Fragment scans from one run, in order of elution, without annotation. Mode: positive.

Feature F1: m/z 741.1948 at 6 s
73.047 828
91.058 968
149.045 217
167.055 771
225.041 190
239.095 251
281.051 113
283.030 137
285.009 113
299.061 999
300.062 290
301.060 122
344.975 194
359.028 370

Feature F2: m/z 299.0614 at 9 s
52.908 86
57.070 99
60.037 95
73.047 272
91.058 230
221.951 146
221.970 116
225.043 110
227.040 100
268.996 373
283.052 166
285.029 999
286.028 158
299.062 470

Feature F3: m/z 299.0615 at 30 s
73.047 337
91.058 303
107.941 102
136.067 109
217.950 396
217.977 244
221.895 102
227.041 137
267.021 154
268.997 292
283.051 227
285.029 999
286.028 205
299.064 511

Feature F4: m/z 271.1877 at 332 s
57.070 77
69.070 26
70.066 30
74.097 93
81.070 68
88.076 28
90.977 54
93.070 31
95.086 46
109.102 39
192.911 27
271.187 999

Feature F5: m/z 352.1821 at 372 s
57.071 118
73.047 273
74.097 660
80.948 76
90.977 82
91.058 259
100.111 49
157.132 56
201.048 68
219.057 111
224.216 84
279.093 999
280.096 217
285.011 258

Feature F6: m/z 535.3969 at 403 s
70.066 48
73.047 52
74.097 199
90.977 50
91.057 53
100.103 44
104.098 38
128.171 48
167.054 53
274.148 44
279.934 45
299.060 140
303.332 70
535.397 999

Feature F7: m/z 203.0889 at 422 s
73.029 33
95.086 38
121.101 47
123.081 999
124.084 84
159.116 32
178.038 43
203.089 204

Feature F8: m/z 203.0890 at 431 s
73.029 42
113.964 32
116.053 39
119.085 43
123.081 999
124.084 67
159.117 31
171.055 35
178.039 52
187.147 35
203.089 239

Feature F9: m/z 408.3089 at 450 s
57.071 110
70.065 46
74.097 999
119.926 44
195.122 56
217.121 97
217.146 277
241.793 41
303.339 66
408.308 774

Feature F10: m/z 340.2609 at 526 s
57.071 139
74.097 999
75.100 35
98.985 391

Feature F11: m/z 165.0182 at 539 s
84.960 999
102.971 112
107.086 42
120.081 36
125.987 43
137.083 57
142.967 46
143.996 35
165.018 138

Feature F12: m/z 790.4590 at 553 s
74.097 76
77.051 37
693.476 999
694.479 461
695.482 107

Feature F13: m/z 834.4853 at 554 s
64.978 44
70.066 42
73.047 55
74.097 61
81.943 45
86.097 39
91.058 56
227.200 48
303.346 41
672.365 32
737.357 49
737.503 999
738.506 371
739.501 104

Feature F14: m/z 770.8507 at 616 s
57.070 31
74.097 99
80.948 51
90.977 707
129.988 48
158.964 603
216.923 34
226.951 999
226.977 35
227.955 35
294.939 45
362.926 109

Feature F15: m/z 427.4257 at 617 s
57.071 96
73.047 114
74.097 855
75.100 46
80.948 38
90.977 999
91.058 93
158.964 519
167.055 59
226.951 260
322.310 143
359.028 61

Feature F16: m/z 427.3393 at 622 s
57.071 47
74.097 333
80.948 48
90.977 953
158.964 508
174.055 32
191.083 29
226.951 210
427.340 999

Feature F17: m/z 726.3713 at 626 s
57.071 146
74.097 999
75.100 53
199.169 136
217.260 46

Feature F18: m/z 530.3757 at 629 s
57.071 106
74.097 999
75.100 45
345.161 81
401.224 212
402.227 61
457.287 44

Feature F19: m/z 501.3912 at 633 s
57.071 99
74.097 999
75.100 61
89.060 31
129.988 74
135.002 31
219.098 37
245.117 34
299.060 34
399.286 551
400.290 185
501.387 308

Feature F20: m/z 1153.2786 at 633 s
91.058 30
128.138 42
167.056 25
185.033 19
225.043 21
285.011 31
286.009 23
287.006 27
299.061 17
301.062 17
448.064 15
459.817 18
551.796 18
1153.279 999

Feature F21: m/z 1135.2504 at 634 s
91.058 63
126.135 38
167.055 36
225.043 33
285.010 54
299.061 61
300.062 37
301.062 58
355.071 34
356.070 32
357.070 49
361.028 49
363.028 26
1135.251 999

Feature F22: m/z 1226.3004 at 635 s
211.262 17
285.011 16
1226.299 999

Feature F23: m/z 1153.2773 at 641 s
91.058 71
128.139 54
129.988 51
131.877 52
285.010 57
287.007 60
299.064 51
301.059 58
303.333 54
337.974 58
403.870 56
611.416 52
731.467 51
1153.280 999

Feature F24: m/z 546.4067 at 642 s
57.071 115
74.097 999
75.100 44
249.067 39
305.130 79
361.192 152
362.196 36
417.255 55

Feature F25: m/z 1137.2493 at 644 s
91.057 16
337.797 15
361.025 16
527.918 17
749.359 15
1137.250 999

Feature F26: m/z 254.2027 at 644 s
62.982 299
80.948 346
95.086 131
129.988 316
169.101 72
183.117 732
184.121 131
197.133 160
211.149 181
212.154 86
225.164 87
239.179 902
240.183 229
254.203 999

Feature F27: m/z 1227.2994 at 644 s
205.122 22
303.307 44
303.347 56
597.254 23
1227.300 999

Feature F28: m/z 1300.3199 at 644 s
217.255 196
225.044 53
287.110 32
300.062 33
303.343 56
332.202 30
357.074 36
361.027 48
486.992 29
902.469 31
941.391 31
1300.320 999

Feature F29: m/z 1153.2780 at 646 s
91.058 41
128.138 42
128.148 22
167.056 25
228.925 16
285.010 27
299.063 31
301.063 16
303.323 43
357.071 18
361.027 22
362.027 18
837.224 17
1153.279 999

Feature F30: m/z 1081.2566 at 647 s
120.136 49
181.992 26
217.025 87
217.052 154
303.334 51
506.516 27
836.939 29
839.284 29
1081.258 999

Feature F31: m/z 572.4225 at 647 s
57.071 131
74.097 999
75.100 45
331.145 82
387.208 139
388.211 37
443.271 198
444.274 65
499.333 56

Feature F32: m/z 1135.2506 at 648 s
91.058 66
126.135 43
285.010 32
287.006 22
299.062 27
300.061 20
301.060 21
356.073 21
357.070 29
358.070 22
359.028 22
360.028 22
361.027 32
1135.250 999

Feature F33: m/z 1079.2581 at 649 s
91.058 129
114.074 42
119.915 49
167.056 74
217.200 243
225.043 105
226.044 53
243.068 41
285.011 51
299.064 124
300.063 60
301.062 96
303.329 60
1079.263 999

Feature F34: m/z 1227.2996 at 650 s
123.869 24
129.988 29
303.327 114
303.362 27
305.880 21
355.268 21
1227.301 999

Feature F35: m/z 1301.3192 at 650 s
198.108 17
251.136 19
306.308 23
451.410 20
1220.389 20
1301.321 999

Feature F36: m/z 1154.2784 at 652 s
91.058 42
525.862 30
664.652 37
1154.278 999

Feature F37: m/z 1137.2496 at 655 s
172.928 38
253.927 37
510.924 40
708.898 42
900.671 42
923.282 41
965.832 41
1137.250 999

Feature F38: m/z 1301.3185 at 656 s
94.917 16
221.921 16
234.160 16
266.959 17
303.325 70
493.826 20
1301.321 999

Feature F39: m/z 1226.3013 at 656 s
303.321 33
363.214 27
447.681 34
559.416 30
599.028 25
846.475 27
910.168 27
1116.654 30
1226.302 999

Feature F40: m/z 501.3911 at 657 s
57.071 304
74.097 571
129.987 51
271.147 63
277.099 413
278.102 61
333.161 561
334.164 123
373.269 50
389.170 71
389.224 999
390.228 271
445.286 475
446.289 163

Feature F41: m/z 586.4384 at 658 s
57.071 142
74.097 999
75.100 43
89.060 38
129.987 54
303.327 48
345.161 60
401.224 91
402.225 35
457.285 101

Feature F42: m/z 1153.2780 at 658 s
91.058 216
167.055 70
285.010 101
286.012 104
287.007 133
299.062 139
300.062 86
301.063 101
355.069 83
356.073 73
357.070 142
359.026 73
361.028 120
1153.281 999

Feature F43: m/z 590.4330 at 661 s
57.071 142
73.949 46
74.097 999
75.101 41
90.977 49
129.987 113
218.270 253
227.083 56
255.232 64
303.322 60
309.326 79
310.311 342
363.172 89

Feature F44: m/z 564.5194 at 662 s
57.071 130
74.097 999
90.977 571
129.987 81
158.964 445
226.951 535
281.295 71
282.279 397
283.281 69
299.304 56
309.326 84
310.310 405
311.313 79
327.336 65

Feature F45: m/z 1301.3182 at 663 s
129.988 13
137.972 11
144.820 11
226.952 23
233.065 11
265.964 12
299.060 14
325.315 13
345.003 12
361.026 14
413.771 14
1039.805 13
1135.605 13
1301.319 999

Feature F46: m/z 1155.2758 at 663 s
90.977 27
91.058 20
129.988 34
158.963 21
226.952 32
303.327 75
406.663 25
631.977 20
1155.277 999

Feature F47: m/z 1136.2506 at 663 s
91.058 108
129.988 45
167.056 39
216.861 190
216.887 58
226.951 75
265.962 45
287.010 49
299.061 44
301.060 77
303.341 46
357.067 50
361.027 46
1136.251 999

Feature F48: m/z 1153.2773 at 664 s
90.977 55
91.058 126
225.042 56
285.011 74
287.006 56
299.063 70
300.062 56
301.060 52
303.337 99
355.074 60
357.070 83
359.028 53
361.028 72
1153.276 999

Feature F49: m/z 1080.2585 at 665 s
90.977 130
91.058 105
120.136 54
129.988 262
158.964 189
167.055 51
197.975 58
225.043 85
226.952 381
265.963 290
299.063 59
301.061 101
401.936 58
1080.260 999

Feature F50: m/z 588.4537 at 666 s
57.071 135
74.097 999
75.100 38
217.068 154
291.114 50
303.336 35
347.178 110
403.239 218
404.241 49
459.302 126
460.303 45
515.362 33

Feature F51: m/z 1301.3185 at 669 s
90.977 26
129.987 23
140.121 14
158.964 30
226.952 34
265.964 29
294.118 12
302.299 12
303.325 39
320.316 13
485.193 15
495.964 13
856.462 14
1301.319 999

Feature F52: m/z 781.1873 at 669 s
57.071 62
59.050 76
73.047 23
74.097 356
86.907 37
87.018 38
90.977 43
91.058 36
129.988 105
158.964 30
226.952 25
265.962 55
303.349 23
781.187 999

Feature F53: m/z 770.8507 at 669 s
57.071 95
59.050 31
74.097 219
90.977 661
105.001 33
129.988 62
158.964 569
217.776 57
217.803 60
226.951 999
226.977 36
227.954 41
265.962 47
362.925 96

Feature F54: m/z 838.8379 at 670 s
59.050 38
74.097 576
90.977 525
129.987 99
158.964 508
226.952 999
227.201 165
265.964 31
294.938 34
303.345 53
362.926 162
430.911 41

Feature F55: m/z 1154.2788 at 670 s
90.977 47
91.058 73
129.988 35
158.964 30
226.042 39
226.952 51
265.963 32
287.007 25
299.062 38
357.070 27
360.031 35
361.026 27
932.166 24
1154.277 999

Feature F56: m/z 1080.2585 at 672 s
90.977 280
91.058 139
129.988 284
158.964 271
217.072 275
225.042 150
226.951 553
265.962 402
299.060 89
300.062 85
362.926 86
401.937 110
430.915 91
1080.259 999

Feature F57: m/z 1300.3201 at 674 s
90.977 34
129.988 29
158.964 39
167.056 21
225.043 18
226.951 89
265.963 38
285.008 37
287.008 23
301.059 29
303.343 23
357.068 22
361.026 30
1300.322 999

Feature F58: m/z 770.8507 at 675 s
57.071 62
71.086 39
74.097 200
90.977 717
129.987 68
158.964 659
226.951 999
227.955 53
265.962 40
294.940 42
362.926 118

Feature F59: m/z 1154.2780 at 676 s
90.977 53
91.058 78
129.989 24
135.003 48
158.965 48
226.952 82
265.963 39
285.009 38
287.008 28
299.063 39
301.062 34
303.327 67
357.067 47
1154.277 999

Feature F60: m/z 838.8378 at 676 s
74.097 570
90.977 491
129.988 59
158.964 495
219.784 65
226.951 999
227.955 42
294.939 34
362.926 181
430.914 54

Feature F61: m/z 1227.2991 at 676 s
90.977 56
129.987 71
158.964 55
180.913 20
216.847 58
216.873 145
216.924 23
226.951 131
265.962 63
303.319 36
345.297 32
840.950 22
1075.221 22
1227.298 999

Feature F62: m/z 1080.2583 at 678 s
90.977 233
91.057 94
129.988 237
158.964 245
197.975 75
217.057 195
226.951 502
265.962 450
299.062 121
301.060 88
362.927 110
401.940 112
469.927 87
1080.259 999

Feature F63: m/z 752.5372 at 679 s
57.071 230
74.097 999
381.124 66
437.188 135
438.192 49
493.251 199
494.254 82
495.265 57
549.311 283
550.316 137
605.375 256
606.380 119
661.440 177
662.441 120

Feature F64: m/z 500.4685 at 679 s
57.071 107
74.097 999
75.100 49
90.977 121
129.988 56
158.964 60
217.908 59

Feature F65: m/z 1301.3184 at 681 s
90.977 18
129.988 13
158.964 26
167.055 11
226.952 50
230.179 9
265.963 17
287.004 10
288.010 12
303.334 35
325.312 11
362.926 10
430.914 11
1301.319 999

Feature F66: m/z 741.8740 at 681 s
57.071 131
59.050 54
62.982 120
74.097 784
75.100 55
90.977 676
129.988 999
158.964 492
197.975 199
226.928 46
226.951 625
265.962 828
266.965 52
294.939 45

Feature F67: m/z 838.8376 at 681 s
74.097 345
90.977 460
129.987 42
158.964 457
226.951 999
294.938 43
303.342 40
362.926 183
430.912 55

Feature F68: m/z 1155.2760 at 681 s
90.977 65
91.057 29
129.987 23
158.965 44
161.815 19
219.772 37
219.796 35
226.952 74
270.981 23
299.064 23
303.342 26
1155.277 999

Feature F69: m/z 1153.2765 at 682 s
91.058 148
158.965 60
226.952 99
285.008 96
287.005 112
299.063 87
300.064 72
301.061 85
356.072 69
357.070 87
359.029 80
360.029 56
361.027 85
1153.277 999

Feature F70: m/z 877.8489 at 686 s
62.982 68
65.051 47
74.097 310
90.977 623
129.988 675
158.964 586
197.975 189
198.957 71
226.927 69
226.951 912
265.962 999
266.964 48
362.925 115
401.934 155

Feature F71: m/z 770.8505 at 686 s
74.097 94
90.977 608
129.987 36
158.964 513
226.951 999
227.954 34
294.938 35
362.926 96

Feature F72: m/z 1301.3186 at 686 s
90.977 23
129.988 12
144.920 14
158.965 25
167.056 11
225.042 13
226.951 76
265.963 20
300.065 13
303.336 28
325.316 12
362.926 14
430.913 11
1301.321 999

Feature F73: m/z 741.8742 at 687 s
62.982 95
64.978 40
74.097 280
85.998 51
90.977 658
129.988 999
130.991 41
158.964 500
197.975 276
198.957 54
200.951 36
226.951 649
265.962 891
266.965 57

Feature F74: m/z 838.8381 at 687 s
74.097 141
90.977 505
129.987 34
158.964 563
226.951 999
227.954 39
294.940 50
362.926 176
430.913 53

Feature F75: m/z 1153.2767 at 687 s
90.977 86
91.058 172
158.965 65
167.056 72
226.951 106
285.008 92
287.007 94
299.062 126
301.058 101
355.071 76
357.067 85
360.031 69
361.026 98
1153.278 999

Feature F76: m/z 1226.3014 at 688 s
90.977 80
129.988 54
158.964 88
173.957 24
216.922 34
226.951 173
265.961 46
299.065 39
325.661 23
355.075 26
361.021 30
683.492 27
1212.263 24
1226.301 999

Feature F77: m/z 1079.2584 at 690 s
90.977 225
91.058 222
129.988 202
158.964 230
167.056 97
225.041 201
226.951 550
265.962 389
287.007 86
299.062 201
300.062 149
301.060 203
362.925 126
1079.261 999

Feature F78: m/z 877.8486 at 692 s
74.097 991
90.977 597
129.988 712
158.964 640
197.975 206
226.928 76
226.951 999
265.962 919
266.966 63
294.939 54
362.924 152
401.935 134
464.470 48
469.927 64

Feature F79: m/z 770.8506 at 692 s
57.071 56
74.097 163
90.977 608
158.964 557
226.951 999
227.954 51
294.939 33
362.927 89

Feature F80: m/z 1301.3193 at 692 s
90.977 25
144.821 12
144.920 14
158.964 27
226.952 63
265.963 15
299.062 10
300.065 9
301.062 10
303.346 19
325.316 10
362.927 13
719.940 9
1301.319 999

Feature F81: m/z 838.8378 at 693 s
74.097 460
90.977 518
158.964 514
226.951 999
227.954 46
294.938 54
362.926 151
430.915 47

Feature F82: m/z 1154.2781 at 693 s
90.977 51
91.058 53
158.964 62
216.848 173
226.951 80
270.977 29
287.009 33
301.060 35
303.337 48
355.070 32
357.068 34
358.070 35
361.028 28
1154.279 999

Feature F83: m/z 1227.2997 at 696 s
90.977 68
129.988 44
158.964 82
226.951 143
265.962 42
307.060 20
360.825 18
362.925 32
1227.301 999

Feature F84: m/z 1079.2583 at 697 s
90.977 188
91.058 181
129.988 214
158.964 260
167.055 122
217.846 130
225.040 201
226.951 581
265.962 307
299.060 171
300.062 131
301.059 129
401.939 103
1079.262 999

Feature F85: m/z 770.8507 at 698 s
57.071 41
74.097 139
90.977 654
158.964 607
226.951 999
227.955 48
294.940 38
362.926 104

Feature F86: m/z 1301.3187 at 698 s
90.977 22
129.988 9
144.920 9
158.964 41
226.952 62
265.962 16
287.007 13
300.063 8
303.317 25
325.315 9
357.068 11
362.926 10
1286.333 8
1301.320 999

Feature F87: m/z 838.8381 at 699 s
74.097 417
90.977 482
158.964 479
226.951 999
227.955 36
294.939 50
362.926 158
430.915 47

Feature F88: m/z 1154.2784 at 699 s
90.977 64
91.058 36
158.964 39
226.951 68
270.978 35
285.011 37
287.007 36
299.063 36
301.060 27
303.324 36
357.068 42
361.027 27
362.025 26
1154.279 999

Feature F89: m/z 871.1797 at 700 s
74.097 352
90.977 708
129.987 57
158.964 565
219.793 45
226.951 999
362.925 124
375.445 55
430.912 69
483.117 45

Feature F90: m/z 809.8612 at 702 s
57.071 147
62.982 44
74.097 999
75.100 33
81.070 33
85.998 34
90.977 442
129.988 491
158.964 323
197.974 136
226.951 463
265.962 513
362.926 36
401.940 37

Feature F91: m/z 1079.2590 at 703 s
90.977 103
91.058 85
129.988 97
158.964 115
167.056 46
225.040 75
226.951 265
265.962 193
299.061 90
300.064 45
301.062 50
362.927 69
401.937 46
1079.261 999

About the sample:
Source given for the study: environmental samples
MS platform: Q Exactive HF
Preparation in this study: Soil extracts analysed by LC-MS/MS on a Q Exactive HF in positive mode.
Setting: forest
Material: forest soil
Method: positive mode LC-MS/MS, Q Exactive HF
Study: Tuebingen Forest Soil Meta-Metabolome
